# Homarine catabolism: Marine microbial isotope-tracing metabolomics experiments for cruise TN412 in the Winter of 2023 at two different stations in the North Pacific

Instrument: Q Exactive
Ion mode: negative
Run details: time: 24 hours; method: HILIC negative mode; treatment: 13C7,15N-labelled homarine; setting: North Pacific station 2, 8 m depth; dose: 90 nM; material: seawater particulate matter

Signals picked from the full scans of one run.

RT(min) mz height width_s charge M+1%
10.28 133.051 4.8e5 43 - -
10.28 90.009 4.5e5 14 - -
10.36 61.987 1.5e6 5 - -
10.36 94.924 1.2e6 23 - -
10.41 129.892 7.1e5 20 - -
10.42 61.987 1.7e6 4 - -
10.42 94.924 1.3e6 10 - -
10.51 120.056 5.4e5 19 - -
10.54 129.892 7.0e5 21 - -
10.58 61.987 2.2e6 8 - -
10.58 94.924 1.4e6 4 - -
10.62 110.925 6.0e5 28 - -
10.76 289.070 9.6e5 13 1 9
10.78 154.017 6.3e5 11 - -
10.89 129.892 5.6e5 6 - -
10.90 92.927 3.1e6 63 - -
10.90 94.924 2.0e6 36 - -
10.94 245.043 6.9e5 9 1 7
10.94 135.029 6.0e5 9 1 6
11.06 129.892 6.6e5 9 - -
11.09 70.945 1.2e6 22 - -
11.09 72.942 9.6e5 23 - -
11.11 61.987 5.2e6 37 - -
11.11 110.925 9.3e5 34 - -
11.17 112.922 6.9e5 44 1 14
11.17 144.869 5.1e5 49 - -
11.17 146.866 4.4e5 49 - -
11.19 130.888 9.4e6 61 1 10
11.19 128.891 8.1e6 61 1 13
11.19 96.969 4.8e6 51 1 2
11.19 134.883 6.4e5 61 1 7
11.20 155.910 8.3e5 6 1 13
11.20 92.959 4.6e5 7 - -
11.25 65.013 1.3e6 13 - -
11.25 136.051 7.0e5 14 - -
11.25 81.045 5.9e5 7 - -
11.25 90.009 4.4e5 22 - -
11.34 90.970 9.0e5 10 - -
11.34 120.056 7.2e5 10 - -
11.37 129.018 4.5e5 10 - -
11.39 115.003 5.9e5 11 - -
11.40 82.029 6.1e5 14 - -
11.42 61.987 2.5e6 6 - -
11.42 120.056 9.4e5 9 - -
11.43 90.970 9.4e5 11 - -
11.45 124.006 2.5e6 11 1 3
11.51 128.031 8.7e5 11 - -
11.57 76.969 5.9e5 23 - -
11.65 133.051 6.9e5 30 - -
11.68 115.003 1.2e6 10 - -
11.68 90.970 9.8e5 11 - -
11.69 61.987 2.8e6 24 - -
11.71 94.979 1.0e7 17 - -
11.71 95.979 5.4e5 16 - -
11.72 172.957 1.3e6 10 - -
11.72 76.969 1.3e6 16 - -
11.72 154.946 6.9e5 10 - -
11.75 82.040 8.1e5 35 - -
11.80 90.970 1.1e6 6 - -
11.83 267.072 5.7e5 11 1 13
11.85 68.013 1.1e6 40 - -
11.88 76.987 7.4e5 6 - -
11.89 122.035 6.9e5 17 - -
11.95 120.056 1.0e6 53 - -
11.95 105.045 1.0e6 60 - -
11.95 90.009 7.3e5 67 1 8
11.95 118.040 7.1e5 83 - -
11.95 133.051 6.2e5 22 - -
11.97 61.017 5.9e5 7 - -
12.03 65.013 2.1e6 62 - -
12.03 68.013 1.4e6 49 - -
12.03 136.051 1.1e6 52 - -
12.03 82.029 1.0e6 51 - -
12.03 82.040 1.0e6 26 - -
12.03 81.045 9.2e5 53 - -
12.03 66.009 8.5e5 101 - -
12.03 122.035 8.1e5 11 - -
12.03 110.035 5.8e5 114 - -
12.03 108.019 5.2e5 92 - -
12.11 90.970 1.1e6 24 - -
12.14 165.019 1.0e6 13 1 9
12.15 121.029 4.5e5 13 - -
12.22 134.035 8.1e5 62 - -
12.23 105.045 9.1e5 6 - -
12.23 123.055 6.8e5 75 - -
12.25 111.055 4.6e5 132 - -
12.26 90.970 1.1e6 4 - -
12.35 61.987 1.8e6 11 - -
12.35 132.983 4.3e5 108 - -
12.42 61.987 1.8e6 4 - -
12.42 90.970 1.2e6 11 - -
12.43 61.001 4.3e5 21 - -
12.48 61.987 1.8e6 8 - -
12.52 136.051 8.9e5 33 - -
12.52 107.024 5.8e5 110 1 7
12.52 61.017 5.8e5 4 - -
12.52 93.008 4.9e5 89 - -
12.54 120.056 1.0e6 28 - -
12.54 105.045 9.1e5 15 - -
12.54 121.051 8.9e5 83 - -
12.54 82.040 8.9e5 24 - -
12.54 82.029 8.8e5 21 1 8
12.54 130.040 8.2e5 113 - -
12.54 122.035 7.7e5 44 - -
12.55 133.051 6.8e5 133 - -
12.57 151.062 5.4e5 11 - -
12.57 147.042 4.5e5 9 1 16
12.58 146.045 5.0e6 10 1 8
12.58 102.055 7.2e5 10 1 9
12.58 128.034 6.8e5 10 1 9
12.61 76.987 5.8e5 19 - -
12.63 90.970 1.1e6 13 - -
12.63 90.009 7.1e5 13 - -
12.68 317.055 1.8e6 13 1 10
12.75 90.970 1.3e6 6 - -
12.78 82.029 1.0e6 60 - -
12.78 81.045 7.9e5 63 1 6
12.84 61.987 1.8e6 13 - -
12.84 82.040 8.9e5 43 - -
12.84 80.964 5.8e5 93 - -
12.84 132.029 5.2e5 10 - -
12.92 90.009 6.8e5 25 - -
12.97 61.987 1.6e6 9 - -
13.04 90.970 1.3e6 25 - -
13.08 132.983 5.1e5 14 - -
13.09 61.987 1.7e6 12 - -
13.24 117.018 6.1e5 10 - -
13.24 61.001 4.4e5 87 - -
13.28 90.970 1.4e6 15 - -
13.28 81.045 7.6e5 6 - -
13.34 120.056 9.5e5 8 - -
13.34 122.035 8.4e5 32 - -
13.34 130.040 7.8e5 15 - -
13.38 136.051 8.1e5 25 - -
13.40 61.987 1.4e6 4 - -
13.45 120.056 9.9e5 9 - -
13.46 95.024 6.2e5 152 - -
13.51 90.970 1.3e6 5 - -
13.56 122.035 6.6e5 4 1 9
13.62 122.035 6.7e5 6 - -
13.65 133.013 2.3e6 9 1 4
13.65 90.970 1.4e6 9 - -
13.66 61.987 1.7e6 7 - -
13.66 132.983 5.4e5 33 - -
13.71 61.987 1.5e6 5 - -
13.71 120.056 9.7e5 24 - -
13.71 122.035 7.4e5 9 - -
13.76 90.970 1.3e6 6 - -
13.80 61.987 1.5e6 12 - -
13.97 90.970 1.3e6 8 - -
13.97 76.990 4.5e5 208 - -
14.02 82.040 9.6e5 26 - -
14.02 81.045 9.0e5 30 - -
14.03 61.017 4.3e5 6 - -
14.06 61.987 1.3e6 6 - -
14.08 105.045 1.0e6 92 - -
14.08 122.035 8.9e5 18 - -
14.08 118.040 7.7e5 95 - -
14.08 147.067 6.0e5 240 - -
14.09 120.056 1.2e6 50 - -
14.09 121.051 9.1e5 93 - -
14.09 121.040 4.6e5 170 - -
14.13 105.045 1.0e6 5 - -
14.16 61.987 1.2e6 4 - -
14.20 90.970 1.4e6 20 - -
14.22 74.993 2.7e6 221 - -
14.23 61.987 1.3e6 16 - -
14.40 122.035 8.5e5 5 - -
14.40 81.045 8.2e5 18 1 4
14.40 107.024 5.0e5 17 1 7
14.42 76.987 1.0e6 9 - -
14.54 94.979 1.2e6 18 - -
14.56 90.970 1.5e6 16 - -
14.56 61.987 1.3e6 9 - -
14.59 107.024 5.8e5 12 - -
14.63 61.987 1.2e6 6 - -
14.65 82.029 9.6e5 63 1 6
14.65 121.051 8.2e5 19 - -
14.65 171.067 6.7e5 200 - -
14.65 110.035 6.0e5 60 - -
14.66 90.970 1.4e6 10 - -
14.71 132.983 5.9e5 57 - -
14.71 107.024 5.2e5 6 1 8
14.77 82.029 8.9e5 6 - -
14.79 132.983 5.3e5 7 - -
14.88 109.040 3.1e6 202 1 6
14.89 62.996 5.1e6 224 - -
14.92 97.958 4.6e6 3 - -
14.92 136.939 3.3e6 31 1 14
14.94 96.712 4.7e5 6 - -
14.96 96.908 2.2e6 5 - -
14.96 97.008 1.5e6 14 - -
14.96 412.832 5.6e5 18 - -
14.96 100.959 4.5e5 14 - -
14.97 83.024 7.4e6 4 - -
14.97 107.035 5.1e6 10 - -
14.97 68.013 3.3e6 4 - -
14.97 145.051 1.8e6 10 - -
14.97 120.056 1.3e6 21 - -
14.97 130.040 1.1e6 38 - -
